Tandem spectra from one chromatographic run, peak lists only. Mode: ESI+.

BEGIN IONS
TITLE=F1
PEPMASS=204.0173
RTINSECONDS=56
84.961 24
98.975 100
102.970 16
116.986 30
140.001 19
143.005 13
144.985 22
158.009 31
158.974 36
162.009 19
174.989 21
175.990 14
176.978 41
177.011 36
182.032 13
195.013 26
195.035 18
197.028 13
END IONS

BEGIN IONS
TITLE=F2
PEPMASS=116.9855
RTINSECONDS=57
75.022 8
93.035 11
98.976 100
99.024 5
99.102 11
116.986 24
END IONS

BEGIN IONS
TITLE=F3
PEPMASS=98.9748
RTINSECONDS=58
87.006 5
98.974 100
END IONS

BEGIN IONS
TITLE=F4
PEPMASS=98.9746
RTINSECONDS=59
98.040 2
98.514 2
98.938 1
98.975 100
END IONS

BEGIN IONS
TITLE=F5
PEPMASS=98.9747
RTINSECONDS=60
98.975 100
99.003 2
END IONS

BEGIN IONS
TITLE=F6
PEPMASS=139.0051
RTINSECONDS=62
98.976 94
99.043 7
102.965 9
116.985 48
120.997 11
127.010 12
134.942 5
134.992 15
139.006 100
END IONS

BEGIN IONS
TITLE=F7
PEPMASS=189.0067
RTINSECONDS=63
98.972 71
100.992 70
102.971 22
116.985 53
117.961 20
142.001 52
142.998 21
144.959 25
146.994 54
149.940 21
160.966 23
161.014 21
162.968 21
162.988 22
164.984 42
165.006 27
183.022 54
189.008 100
END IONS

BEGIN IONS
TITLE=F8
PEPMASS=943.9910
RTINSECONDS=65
278.911 7
440.825 4
447.369 4
604.805 7
613.823 8
626.237 8
643.427 12
652.400 9
739.922 4
746.629 8
756.850 5
768.830 4
782.807 7
795.806 4
893.492 4
896.882 5
907.428 9
943.993 100
END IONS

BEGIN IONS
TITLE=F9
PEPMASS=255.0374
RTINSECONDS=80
98.978 8
111.980 8
130.961 12
132.955 9
133.083 8
138.959 11
142.954 12
147.116 8
153.984 13
155.974 100
160.009 9
173.984 45
177.953 12
197.002 8
212.972 14
228.020 9
230.994 15
248.092 8
END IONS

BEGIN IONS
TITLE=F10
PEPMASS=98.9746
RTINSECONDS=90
74.974 3
96.529 5
98.974 100
END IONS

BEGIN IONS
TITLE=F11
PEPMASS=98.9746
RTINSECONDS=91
89.913 4
98.975 100
END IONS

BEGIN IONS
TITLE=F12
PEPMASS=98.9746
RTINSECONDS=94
97.968 2
98.974 100
END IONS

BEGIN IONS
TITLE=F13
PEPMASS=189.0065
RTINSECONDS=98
84.960 15
98.977 100
98.993 29
100.961 13
115.042 16
116.985 62
118.989 20
142.001 16
143.004 34
146.997 14
149.016 16
153.009 14
159.964 15
161.010 18
169.973 16
171.167 16
178.991 14
179.042 14
END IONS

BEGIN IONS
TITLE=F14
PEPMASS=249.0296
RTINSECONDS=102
98.973 33
100.990 6
132.957 8
136.002 8
138.974 7
140.003 10
161.011 9
170.986 9
178.919 10
179.020 10
189.004 32
206.989 8
207.016 100
207.993 8
224.048 12
226.939 7
227.936 6
238.037 8
END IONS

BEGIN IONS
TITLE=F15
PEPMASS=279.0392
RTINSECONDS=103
98.976 55
116.990 12
131.000 13
134.998 13
142.952 13
147.037 14
149.024 13
158.995 83
173.012 13
177.007 69
194.921 12
195.016 100
196.017 14
206.992 12
219.016 30
220.988 14
233.974 25
237.026 76
END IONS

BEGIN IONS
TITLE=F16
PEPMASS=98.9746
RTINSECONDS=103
97.967 4
98.952 7
98.975 100
END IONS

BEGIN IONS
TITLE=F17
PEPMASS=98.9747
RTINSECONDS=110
98.975 100
99.101 2
END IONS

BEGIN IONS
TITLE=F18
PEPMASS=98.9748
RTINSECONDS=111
97.968 3
98.694 3
98.941 2
98.975 100
END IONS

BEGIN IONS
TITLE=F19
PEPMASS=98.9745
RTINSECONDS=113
97.970 4
98.942 2
98.975 100
99.044 3
END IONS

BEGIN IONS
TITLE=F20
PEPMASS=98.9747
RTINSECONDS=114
90.944 2
98.975 100
END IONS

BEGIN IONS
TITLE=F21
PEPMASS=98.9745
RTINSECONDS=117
79.016 4
87.005 3
98.975 100
END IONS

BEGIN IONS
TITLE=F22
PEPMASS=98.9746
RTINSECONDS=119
80.973 2
98.975 100
END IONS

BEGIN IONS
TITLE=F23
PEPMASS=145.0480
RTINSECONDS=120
84.959 22
98.974 100
99.044 8
101.964 10
102.969 20
115.024 8
116.984 35
117.971 10
120.979 10
121.033 9
125.962 6
127.080 12
128.036 7
134.983 5
134.995 5
138.984 4
145.045 15
END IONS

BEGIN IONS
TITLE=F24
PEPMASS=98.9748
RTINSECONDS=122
98.974 100
END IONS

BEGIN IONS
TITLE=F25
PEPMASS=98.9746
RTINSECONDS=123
98.975 100
END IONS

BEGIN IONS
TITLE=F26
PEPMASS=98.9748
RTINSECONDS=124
98.975 100
END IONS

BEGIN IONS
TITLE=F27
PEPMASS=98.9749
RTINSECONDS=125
80.184 2
98.975 100
END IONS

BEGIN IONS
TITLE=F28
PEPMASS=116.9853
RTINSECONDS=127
74.930 5
98.974 100
116.987 55
END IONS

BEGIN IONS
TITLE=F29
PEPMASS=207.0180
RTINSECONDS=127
101.969 11
116.988 19
118.942 11
125.984 12
128.970 12
130.074 15
131.950 11
146.067 12
146.981 20
166.001 14
178.011 13
178.906 15
183.018 13
189.000 13
189.017 14
194.953 16
194.998 14
207.016 100
END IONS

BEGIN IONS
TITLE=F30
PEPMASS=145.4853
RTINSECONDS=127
84.959 41
98.973 100
100.969 7
116.985 60
124.972 13
127.962 12
129.089 8
133.978 20
134.996 18
135.997 7
END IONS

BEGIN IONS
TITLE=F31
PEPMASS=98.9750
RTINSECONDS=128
98.061 7
98.975 100
END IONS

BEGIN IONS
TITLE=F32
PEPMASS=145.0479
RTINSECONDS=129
84.957 9
98.974 100
99.037 5
102.971 7
116.986 18
117.977 7
118.078 7
145.047 8
END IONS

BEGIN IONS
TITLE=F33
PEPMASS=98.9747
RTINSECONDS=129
97.967 2
98.975 100
99.043 3
END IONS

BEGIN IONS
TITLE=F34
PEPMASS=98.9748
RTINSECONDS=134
98.020 5
98.975 100
END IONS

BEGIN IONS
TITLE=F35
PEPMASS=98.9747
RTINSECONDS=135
98.507 6
98.925 4
98.975 100
END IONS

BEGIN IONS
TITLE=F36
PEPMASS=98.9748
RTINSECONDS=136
97.971 4
97.991 4
98.068 4
98.975 100
99.045 3
END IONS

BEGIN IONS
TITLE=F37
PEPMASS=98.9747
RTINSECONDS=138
97.986 3
98.511 2
98.975 100
END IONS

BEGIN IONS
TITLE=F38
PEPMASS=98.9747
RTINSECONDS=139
98.951 3
98.974 100
END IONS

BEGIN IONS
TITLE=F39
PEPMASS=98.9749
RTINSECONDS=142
98.976 100
END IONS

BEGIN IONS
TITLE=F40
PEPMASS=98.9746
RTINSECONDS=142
87.527 4
98.974 100
END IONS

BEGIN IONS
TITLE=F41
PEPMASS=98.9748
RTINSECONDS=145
87.001 2
88.981 4
98.975 100
END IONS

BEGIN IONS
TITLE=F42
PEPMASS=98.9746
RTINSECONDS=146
98.973 100
END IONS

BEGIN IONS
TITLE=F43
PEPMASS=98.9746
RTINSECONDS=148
97.988 3
98.067 5
98.975 100
99.041 6
END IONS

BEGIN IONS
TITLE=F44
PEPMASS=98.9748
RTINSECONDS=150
98.975 100
END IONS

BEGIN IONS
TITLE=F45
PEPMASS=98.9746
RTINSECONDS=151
98.975 100
END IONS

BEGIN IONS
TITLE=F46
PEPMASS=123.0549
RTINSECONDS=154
119.024 7
123.055 100
END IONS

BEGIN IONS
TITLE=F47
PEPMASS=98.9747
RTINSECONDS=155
98.974 100
END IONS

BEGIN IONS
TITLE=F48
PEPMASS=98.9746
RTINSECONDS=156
96.933 4
98.975 100
END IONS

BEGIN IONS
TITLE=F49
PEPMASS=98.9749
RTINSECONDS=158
98.061 3
98.975 100
99.032 4
END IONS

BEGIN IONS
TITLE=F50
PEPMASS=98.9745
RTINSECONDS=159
98.061 3
98.975 100
99.043 2
END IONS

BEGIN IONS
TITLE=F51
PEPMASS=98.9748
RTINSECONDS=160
98.843 2
98.975 100
99.041 2
END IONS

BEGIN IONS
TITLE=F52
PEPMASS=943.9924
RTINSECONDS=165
187.057 6
436.946 4
521.380 5
526.883 7
601.695 5
618.770 5
702.392 8
705.628 10
708.681 6
720.860 4
779.832 4
782.729 5
787.750 5
858.733 4
918.573 4
921.997 4
943.997 100
END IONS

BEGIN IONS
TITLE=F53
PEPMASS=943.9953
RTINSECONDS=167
135.006 8
390.816 5
395.990 7
462.701 8
501.808 7
558.820 5
564.974 11
565.903 8
640.959 4
701.624 5
781.283 12
802.506 6
807.721 4
825.204 5
885.063 7
943.990 100
END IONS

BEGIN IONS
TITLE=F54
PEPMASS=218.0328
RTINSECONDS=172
80.103 8
98.975 100
116.985 25
129.052 7
132.957 7
134.962 6
134.998 7
139.069 7
145.051 9
150.970 8
152.932 7
153.007 7
158.995 67
173.985 12
174.981 8
177.009 75
194.985 8
195.019 35
END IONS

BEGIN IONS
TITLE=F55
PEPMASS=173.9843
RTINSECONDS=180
84.963 9
86.955 8
92.900 9
111.985 7
114.994 9
126.971 9
132.957 35
133.066 9
133.924 9
134.963 7
135.007 9
141.971 8
150.977 9
154.964 7
155.972 73
157.076 6
171.023 8
173.983 100
END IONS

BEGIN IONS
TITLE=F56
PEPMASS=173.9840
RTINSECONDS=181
100.993 29
104.991 21
110.978 9
126.080 12
126.972 15
130.966 10
131.053 16
131.932 14
131.949 13
132.959 40
133.927 20
142.954 34
149.941 24
150.970 42
151.968 12
155.973 68
157.960 11
173.983 100
END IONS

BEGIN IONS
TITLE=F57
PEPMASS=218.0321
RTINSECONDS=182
98.974 91
116.984 25
137.014 12
140.000 12
141.959 12
153.006 26
157.972 13
158.996 58
173.980 16
174.980 22
177.007 83
195.017 100
195.044 23
198.006 15
204.084 12
210.038 12
212.875 10
213.023 14
END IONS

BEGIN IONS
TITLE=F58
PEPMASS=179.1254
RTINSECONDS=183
91.060 23
107.022 23
118.967 17
119.049 100
120.056 11
136.997 26
155.028 22
161.062 15
179.123 76
END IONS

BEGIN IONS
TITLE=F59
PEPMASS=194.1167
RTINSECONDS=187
80.947 5
117.061 3
132.958 11
135.044 26
140.961 5
149.983 4
150.971 4
153.978 18
159.021 5
167.015 5
168.006 5
169.958 6
170.946 4
171.990 27
174.966 4
194.115 100
END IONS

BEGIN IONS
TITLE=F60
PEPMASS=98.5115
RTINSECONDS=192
80.971 84
87.004 100
90.006 71
90.936 58
96.002 84
97.006 82
END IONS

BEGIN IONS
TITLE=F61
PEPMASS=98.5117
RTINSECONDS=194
86.006 20
87.003 37
90.009 21
96.007 100
END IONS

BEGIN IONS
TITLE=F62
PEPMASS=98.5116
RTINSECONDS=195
86.005 5
87.005 100
96.007 13
END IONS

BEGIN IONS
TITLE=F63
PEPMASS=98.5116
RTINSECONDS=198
87.001 38
96.012 100
END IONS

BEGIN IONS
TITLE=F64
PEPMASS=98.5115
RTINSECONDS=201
77.998 32
82.995 37
87.002 100
87.103 33
95.012 27
96.009 64
END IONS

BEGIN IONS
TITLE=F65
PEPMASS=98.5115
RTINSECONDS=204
77.999 24
86.006 26
87.002 100
95.010 29
96.008 97
END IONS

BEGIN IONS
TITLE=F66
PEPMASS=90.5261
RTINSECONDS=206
77.999 29
79.018 27
87.004 100
88.022 29
END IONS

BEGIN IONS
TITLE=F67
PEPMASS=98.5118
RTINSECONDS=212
87.505 7
95.513 5
96.010 39
98.511 100
END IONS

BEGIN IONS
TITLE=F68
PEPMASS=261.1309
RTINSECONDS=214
90.054 9
98.976 56
119.917 11
134.996 9
158.010 37
158.997 40
159.079 9
160.005 9
176.025 11
177.005 42
179.012 13
195.017 72
200.027 14
219.012 13
237.026 12
237.959 12
252.142 12
261.131 100
END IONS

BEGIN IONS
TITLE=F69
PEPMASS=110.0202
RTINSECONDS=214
77.998 55
83.894 21
87.003 100
96.998 18
98.987 18
END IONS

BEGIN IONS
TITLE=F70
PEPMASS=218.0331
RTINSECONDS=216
98.975 100
116.987 14
117.071 9
132.965 12
134.996 17
151.969 9
157.991 13
159.002 10
163.999 10
172.954 10
173.981 11
176.942 21
177.010 31
193.119 9
194.992 12
195.017 42
208.973 9
218.034 10
END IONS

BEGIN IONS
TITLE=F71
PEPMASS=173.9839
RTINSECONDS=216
83.020 13
89.016 13
114.040 12
119.088 11
131.931 16
132.957 31
133.007 17
146.978 13
149.936 12
149.960 14
150.073 13
150.967 34
151.935 23
153.957 12
155.972 100
156.112 12
169.004 15
173.984 91
END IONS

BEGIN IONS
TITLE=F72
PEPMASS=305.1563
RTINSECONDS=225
132.987 10
146.985 8
179.178 10
182.995 6
212.944 4
219.104 9
233.060 6
249.958 11
280.920 7
286.124 8
295.996 11
297.064 11
303.106 5
305.158 100
END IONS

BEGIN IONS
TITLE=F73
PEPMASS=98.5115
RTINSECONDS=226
87.004 100
96.009 66
END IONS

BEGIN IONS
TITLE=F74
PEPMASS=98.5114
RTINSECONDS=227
77.998 39
87.003 100
96.011 37
END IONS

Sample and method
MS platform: maXis
Sample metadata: run type: pooled QC
Title: CalTech murine model autism study
Keywords: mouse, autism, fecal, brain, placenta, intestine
